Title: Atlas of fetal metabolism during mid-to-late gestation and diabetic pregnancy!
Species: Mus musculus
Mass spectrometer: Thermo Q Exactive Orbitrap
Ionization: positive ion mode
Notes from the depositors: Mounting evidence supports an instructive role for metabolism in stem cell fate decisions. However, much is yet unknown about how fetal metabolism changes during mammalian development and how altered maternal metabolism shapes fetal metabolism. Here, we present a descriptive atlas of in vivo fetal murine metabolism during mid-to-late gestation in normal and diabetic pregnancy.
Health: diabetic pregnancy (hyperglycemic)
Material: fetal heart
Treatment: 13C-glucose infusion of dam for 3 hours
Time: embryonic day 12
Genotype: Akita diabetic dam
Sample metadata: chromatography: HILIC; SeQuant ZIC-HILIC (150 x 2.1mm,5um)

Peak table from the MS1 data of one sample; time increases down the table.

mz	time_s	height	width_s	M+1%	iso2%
246.080	496	8.0e4	28	-	-
421.112	496	5.7e4	28	-	-
417.143	496	5.3e4	19	-	-
318.049	496	4.1e4	51	-	-
222.029	499	2.8e5	22	-	-
184.137	499	2.6e5	9	-	-
158.045	499	2.2e5	22	-	-
144.982	499	1.8e5	120	-	-
381.103	499	1.5e5	13	-	-
144.066	499	1.0e5	25	-	-
274.104	499	7.0e4	28	-	-
198.085	499	5.3e4	12	-	-
116.035	503	1.5e5	19	-	-
170.042	503	1.2e5	28	-	-
339.093	503	1.1e5	13	-	-
198.037	503	1.0e5	16	-	-
212.084	503	8.1e4	13	-	-
134.029	503	6.2e4	19	-	-
284.033	503	6.2e4	16	-	-
117.038	503	5.3e4	13	-	-
490.177	503	4.5e4	16	-	-
548.172	503	3.5e4	12	-	-
227.223	503	3.2e4	19	-	-
137.055	506	2.9e5	13	12	-
88.040	506	1.4e5	25	-	-
156.027	506	1.0e5	13	-	-
238.092	506	9.4e4	47	-	-
428.179	506	8.7e4	22	-	-
250.051	506	8.2e4	22	-	-
245.061	506	6.9e4	16	-	-
212.104	506	6.1e4	22	-	-
271.104	506	6.1e4	16	-	-
285.120	506	4.3e4	16	-	-
381.080	506	3.9e4	19	-	-
450.158	506	3.3e4	13	-	-
89.043	506	3.1e4	16	-	-
187.019	506	2.2e4	22	-	-
219.098	506	2.2e4	19	-	-
141.114	506	1.6e4	676	-	-
560.080	509	1.6e5	19	20	-
365.106	509	1.4e5	19	-	-
195.003	509	1.1e5	16	-	-
340.028	509	9.7e4	25	-	-
306.059	509	8.3e4	16	25	-
511.097	509	7.0e4	16	-	-
378.070	509	6.9e4	13	-	-
178.009	509	4.5e4	13	-	-
302.064	509	4.3e4	22	-	-
456.201	509	3.4e4	16	-	-
112.051	509	2.3e4	35	-	-
118.041	509	2.0e4	13	-	-
173.137	509	1.4e4	42	-	-
311.117	512	1.6e5	19	-	-
316.134	512	1.2e5	22	25	27
312.120	512	1.2e5	22	-	-
282.119	512	1.1e5	19	-	-
313.124	512	7.4e4	22	-	-
176.031	512	5.8e4	19	-	-
190.048	512	5.4e4	16	-	-
476.161	512	5.0e4	40	-	-
116.107	512	4.8e4	25	-	-
356.087	512	4.2e4	22	-	-
188.055	512	3.5e4	19	-	-
255.009	512	3.4e4	16	-	-
308.065	512	3.0e4	16	-	-
314.127	512	2.9e4	16	-	-
164.056	512	2.8e4	19	-	-
309.095	512	2.7e4	45	-	-
345.133	512	2.7e4	16	-	-
212.074	512	2.6e4	32	-	-
260.088	512	2.2e4	16	-	-
212.112	512	2.2e4	99	-	-
618.184	512	2.2e4	41	-	-
172.072	512	2.1e4	16	-	-
168.069	512	1.6e4	49	-	-
365.207	512	1.3e4	170	-	-
165.114	512	1.3e4	156	-	-
561.198	515	2.0e5	19	39	19
136.097	515	1.6e5	22	-	-
431.073	515	1.5e5	19	-	-
567.218	515	7.6e4	16	-	-
741.128	515	5.3e4	16	46	-
292.103	515	4.4e4	19	-	-
220.082	515	4.0e4	38	-	-
306.076	515	3.4e4	22	-	-
564.209	515	3.1e4	13	-	-
343.124	515	2.9e4	19	-	-
156.130	515	2.8e4	19	-	-
280.103	515	2.7e4	22	-	-
315.130	515	2.2e4	13	-	-
359.097	515	2.1e4	16	-	-
213.160	515	1.7e4	450	-	-
189.114	515	1.6e4	156	-	-
633.082	515	1.6e4	16	-	-
160.134	515	1.1e4	32	-	-
205.082	518	2.4e5	19	10	-
395.110	518	1.6e5	19	9	-
325.043	518	1.3e5	19	16	-
212.011	518	7.8e4	29	-	-
210.061	518	3.8e4	23	-	-
86.061	518	2.6e4	148	-	-
345.081	518	2.5e4	13	-	-
652.053	518	2.5e4	16	-	-
247.093	518	1.6e4	35	-	-
312.003	518	1.6e4	16	-	-
381.151	518	1.4e4	13	-	-
107.071	518	1.3e4	209	-	-
201.160	518	1.3e4	167	-	-
422.225	518	1.3e4	22	-	-
89.072	518	1.2e4	108	-	-
117.066	518	1.0e4	378	-	-
342.203	518	1.0e4	29	-	-
234.025	521	2.3e5	22	-	-
819.125	521	1.8e5	16	30	-
639.073	521	1.7e5	16	18	-
290.021	521	1.4e5	16	-	-
630.072	521	1.2e5	22	25	-
168.029	521	1.2e5	41	-	-
216.015	521	8.1e4	19	-	-
445.061	521	8.0e4	19	-	-
614.110	521	7.5e4	19	-	-
213.040	521	7.2e4	16	-	-
841.107	521	4.2e4	16	-	-
613.106	521	3.6e4	16	-	-
250.093	521	3.4e4	23	-	-
661.056	521	3.3e4	13	-	-
483.046	521	3.1e4	13	-	-
384.057	521	2.9e4	13	-	-
342.070	521	2.7e4	16	-	-
249.999	521	2.6e4	19	-	-
422.036	521	2.6e4	13	-	-
631.136	521	2.3e4	19	-	-
639.125	521	2.3e4	22	-	-
536.080	521	2.2e4	13	-	-
506.015	521	2.1e4	19	-	-
192.050	521	2.0e4	23	-	-
228.072	521	1.8e4	13	-	-
237.997	521	1.7e4	13	-	-
244.191	521	1.7e4	39	-	-
299.306	521	1.7e4	52	-	-
198.040	521	1.5e4	16	-	-
202.144	521	1.1e4	35	-	-
204.087	525	3.0e5	16	10	8
192.033	525	2.2e5	22	12	-
212.087	525	1.5e5	26	-	-
191.067	525	1.5e5	22	-	-
615.155	525	1.5e5	19	-	-
450.019	525	1.0e5	22	-	-
171.005	525	6.2e4	16	-	-
260.053	525	6.1e4	19	-	-
212.055	525	5.8e4	22	-	-
195.043	525	5.5e4	19	-	-
212.079	525	5.3e4	19	-	-
317.065	525	5.2e4	26	-	-
212.033	525	4.4e4	16	-	-
250.057	525	4.2e4	13	-	-
212.035	525	4.1e4	16	-	-
491.033	525	3.5e4	19	-	-
282.028	525	3.0e4	26	-	-
211.961	525	2.9e4	16	-	-
138.055	525	2.9e4	19	-	-
184.041	525	2.9e4	26	-	-
315.107	525	2.7e4	13	-	-
268.066	525	2.4e4	19	-	-
442.186	525	2.3e4	16	-	-
855.067	525	2.2e4	13	-	-
233.027	525	2.1e4	22	-	-
223.092	525	1.9e4	29	-	-
176.067	525	1.9e4	19	-	-
450.128	525	1.8e4	16	-	-
146.027	525	1.7e4	13	-	-
143.040	525	1.5e4	29	-	-
174.113	525	1.5e4	49	-	-
168.066	525	1.5e4	16	-	-
171.138	525	1.5e4	49	-	-
267.083	525	1.5e4	16	-	-
143.082	525	1.2e4	436	-	-
212.131	528	1.0e5	32	-	-
300.039	528	7.6e4	26	-	-
164.067	528	7.6e4	45	-	-
90.092	528	4.4e4	32	-	-
188.032	528	4.1e4	16	-	-
262.069	528	3.9e4	19	-	-
169.025	528	3.8e4	16	-	-
217.155	528	2.9e4	22	-	-
180.045	528	2.7e4	39	-	-
515.149	528	2.4e4	16	-	-
263.008	528	1.9e4	13	-	-
290.048	528	1.8e4	22	-	-
280.035	528	1.8e4	13	-	-
304.248	528	1.4e4	269	-	-
324.129	528	1.0e4	16	-	-
415.212	528	8.7e3	157	-	-
235.093	531	1.3e5	19	11	-
749.109	531	1.0e5	16	-	-
74.097	531	8.3e4	231	-	-
375.044	531	6.5e4	16	-	-
257.154	531	6.5e4	36	-	-
212.014	531	6.0e4	26	-	-
296.098	531	4.3e4	23	-	-
212.137	531	3.2e4	36	-	-
272.088	531	2.5e4	19	-	-
292.114	531	2.3e4	16	-	-
156.025	531	2.1e4	26	-	-
297.101	531	1.6e4	19	-	-
284.197	531	1.6e4	42	-	-
298.105	531	1.3e4	16	-	-
234.077	534	2.4e5	48	-	-
325.093	534	1.4e5	16	-	-
315.159	534	1.3e5	42	-	-
569.057	534	1.3e5	20	16	-
494.082	534	8.0e4	13	-	-
710.075	534	5.3e4	13	-	-
382.135	534	5.2e4	23	-	-
185.991	534	4.4e4	16	-	-
422.125	534	4.0e4	23	-	-
890.129	534	3.9e4	13	-	-
241.049	534	2.9e4	16	-	-
309.166	534	2.7e4	19	-	-
382.201	534	2.5e4	38	-	-
375.096	534	2.4e4	13	-	-
241.986	534	2.2e4	13	-	-
441.058	534	2.1e4	19	-	-
156.070	534	2.1e4	26	-	-
293.085	534	1.8e4	13	-	-
611.233	534	1.7e4	13	-	-
171.088	534	1.7e4	26	-	-
199.170	534	1.5e4	39	-	-
236.073	534	1.2e4	13	-	-
278.087	534	1.2e4	16	-	-
305.028	538	2.9e5	16	-	-
276.156	538	2.3e5	16	-	-
565.084	538	1.6e5	13	-	-
220.004	538	1.3e5	16	-	-
349.055	538	1.3e5	20	-	-
446.047	538	1.2e5	13	-	-
343.013	538	1.0e5	13	-	-
262.104	538	1.0e5	26	15	-
268.103	538	8.2e4	23	-	-
232.141	538	5.8e4	16	-	-
205.035	538	5.8e4	19	-	-
327.009	538	5.2e4	16	-	-
490.074	538	4.4e4	16	-	-
262.027	538	3.5e4	13	-	-
494.134	538	3.1e4	13	-	-
319.161	538	2.9e4	17	-	-
143.024	538	2.3e4	23	-	-
295.150	538	2.1e4	16	-	-
231.027	538	2.0e4	26	-	-
541.165	538	1.8e4	13	-	-
582.077	538	1.8e4	13	-	-
248.170	538	1.5e4	177	-	-
288.129	538	1.2e4	13	-	-
203.053	541	1.3e5	17	-	-
212.176	541	5.5e4	35	-	-
142.071	541	5.0e4	16	-	-
142.021	541	4.4e4	20	-	-
179.983	541	4.2e4	23	-	-
131.118	541	4.0e4	23	-	-
142.022	541	3.9e4	17	-	-
244.079	541	3.1e4	14	-	-
137.046	541	2.3e4	20	-	-
142.019	541	1.8e4	20	-	-
522.204	541	1.6e4	23	-	-
282.100	541	1.2e4	56	-	-
142.015	541	1.0e4	14	-	-
379.937	544	6.3e4	14	-	-
221.077	544	5.3e4	20	-	-
299.970	544	4.9e4	10	-	-
180.087	544	4.8e4	46	-	-
142.046	544	4.4e4	23	-	-
338.076	544	3.5e4	17	-	-
248.077	544	2.8e4	20	-	-
372.046	544	2.1e4	17	-	-
160.108	544	1.8e4	37	-	-
218.125	544	1.5e4	20	-	-
200.184	544	1.1e4	162	-	-
142.038	544	9.1e3	17	-	-
335.074	547	8.4e4	20	-	-
184.024	547	8.0e4	17	-	-
136.062	547	6.8e4	20	-	-
261.985	547	6.7e4	17	-	-
338.086	547	5.0e4	33	-	-
557.880	547	3.9e4	13	-	-
359.962	547	3.6e4	10	-	-
240.003	547	3.2e4	13	-	-
715.157	547	2.8e4	30	-	-
655.857	547	2.5e4	13	-	-
492.008	547	2.4e4	20	-	-
248.053	547	2.3e4	20	-	-
248.088	547	2.3e4	20	-	-
304.079	547	2.3e4	20	-	-
579.862	547	1.9e4	13	-	-
443.943	547	1.8e4	13	-	-
599.836	547	1.8e4	13	-	-
213.016	547	1.8e4	14	-	-
457.940	547	1.6e4	13	-	-
669.858	547	1.5e4	13	-	-
122.060	547	1.0e4	27	-	-
459.903	551	2.4e5	13	-	-
104.079	551	1.9e5	10	9	-
104.135	551	1.1e5	17	-	-
481.885	551	5.0e4	17	-	-
279.048	551	4.1e4	17	-	-
617.950	551	3.5e4	43	-	-
402.056	551	2.7e4	27	-	-
410.123	551	2.0e4	17	-	-
697.215	551	1.0e4	13	-	-
112.076	551	7.1e3	20	-	-
416.861	554	3.1e5	23	5	-
433.887	554	2.0e5	23	-	-
196.961	554	1.9e5	20	-	-
98.985	554	1.9e5	17	-	-
105.105	554	1.2e5	23	-	-
116.011	554	8.5e4	17	-	-
120.967	554	6.8e4	23	-	-
514.838	554	6.6e4	20	-	-
400.901	554	4.8e4	23	-	-
148.097	554	3.4e4	30	-	-
140.011	554	3.2e4	20	-	-
629.841	554	2.9e4	20	-	-
239.925	554	1.8e4	17	-	-
454.816	554	1.6e4	24	-	-
658.742	554	1.5e4	17	-	-
294.938	554	1.4e4	17	-	-
399.904	554	1.1e4	17	-	-
512.861	554	1.0e4	20	-	-
319.891	554	1.0e4	13	-	-
671.797	554	1.0e4	17	-	-
104.119	558	2.9e5	20	6	12
438.843	558	1.6e5	24	-	-
389.132	558	1.5e5	20	13	-
414.884	558	1.2e5	30	13	10
104.122	558	1.0e5	24	-	-
104.100	558	8.3e4	20	-	-
104.093	558	7.6e4	23	-	-
324.059	558	6.2e4	27	-	-
531.864	558	5.8e4	23	-	-
714.154	558	5.7e4	34	-	-
218.943	558	5.6e4	27	-	-
536.820	558	3.2e4	24	-	-
414.897	558	3.1e4	20	-	-
436.879	558	2.1e4	27	-	-
366.081	558	2.0e4	24	-	-
634.798	558	2.0e4	20	-	-
109.029	558	1.9e4	13	-	-
337.116	558	1.8e4	30	-	-
174.040	558	1.8e4	20	-	-
540.834	558	1.5e4	24	-	-
653.787	558	1.5e4	17	-	-
207.006	558	1.5e4	17	-	-
612.813	558	1.5e4	13	-	-
556.794	558	8.7e3	17	-	-
104.095	561	2.6e5	17	8	-
104.104	561	1.9e5	13	-	-
104.080	561	1.9e5	24	9	-
336.894	561	8.1e4	30	-	-
430.862	561	5.8e4	34	-	-
528.839	561	5.4e4	30	-	-
618.075	561	4.2e4	37	-	-
205.082	561	4.0e4	17	-	-
104.098	561	4.0e4	20	-	-
171.005	561	3.9e4	20	-	-
654.770	561	3.9e4	24	-	-
618.202	561	3.3e4	24	-	-
626.816	561	3.0e4	27	-	-
460.824	561	2.1e4	24	-	-
545.044	561	1.6e4	13	-	-
480.937	561	1.3e4	20	-	-
534.856	561	1.2e4	17	-	-
573.820	561	1.1e4	20	-	-
143.118	561	8.2e3	14	-	-
161.993	561	8.1e3	17	-	-
104.136	565	1.5e5	27	6	-
243.027	565	1.5e5	24	16	11
283.019	565	1.3e5	20	20	14
278.064	565	1.3e5	24	-	-
353.921	565	5.9e4	34	-	-
264.047	565	4.9e4	17	-	-
104.078	565	4.8e4	20	-	-
249.047	565	3.1e4	24	-	-
289.039	565	3.0e4	20	-	-
284.084	565	2.8e4	20	-	-
500.023	565	2.7e4	23	-	-
205.155	565	2.7e4	27	-	-
617.824	565	2.4e4	47	76	-
246.037	565	2.3e4	20	-	-
469.050	565	2.0e4	17	-	-
280.071	565	1.8e4	20	-	-
298.993	565	1.5e4	14	-	-
648.798	565	1.5e4	24	-	-
676.752	565	1.5e4	17	-	-
278.985	565	1.5e4	20	-	-
256.899	565	1.3e4	20	-	-
192.988	565	1.3e4	14	-	-
265.112	565	1.1e4	36	-	-
562.155	565	1.1e4	17	-	-
554.818	565	1.0e4	14	-	-
550.821	565	9.2e3	14	-	-
399.986	565	8.9e3	17	-	-
